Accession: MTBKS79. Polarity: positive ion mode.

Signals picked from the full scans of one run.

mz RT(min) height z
864.269 53.29 8.8e3 -
188.020 53.32 2.5e4 -
376.021 53.32 1.1e4 -
873.580 53.32 9.2e3 -
707.462 53.34 2.7e4 -
117.589 53.34 1.6e4 -
609.270 53.34 1.2e4 -
724.491 53.34 1.1e4 -
742.539 53.34 9.1e3 -
726.507 53.37 5.5e4 -
716.523 53.37 1.8e4 -
643.588 53.37 1.3e4 -
308.000 53.40 3.6e4 -
1319.768 53.40 1.6e4 -
733.478 53.40 1.5e4 -
188.022 53.40 1.2e4 -
352.259 53.40 1.1e4 -
495.114 53.43 5.3e4 1
493.117 53.43 4.6e4 -
703.510 53.43 2.8e4 -
376.021 53.43 1.7e4 -
235.186 53.43 1.1e4 -
612.208 53.45 1.2e4 -
723.437 53.45 1.1e4 -
269.810 53.45 8.7e3 -
727.511 53.48 2.1e4 -
562.320 53.48 1.6e4 -
584.473 53.48 1.3e4 -
811.401 53.48 1.0e4 -
379.046 53.48 8.8e3 -
189.018 53.51 1.5e4 -
1124.795 53.51 8.8e3 -
728.523 53.54 3.5e4 1
810.437 53.54 9.2e3 -
539.632 53.57 1.2e4 -
708.466 53.57 1.1e4 -
731.462 53.59 1.9e4 -
711.496 53.59 1.3e4 -
851.252 53.59 1.2e4 -
377.046 53.59 1.1e4 -
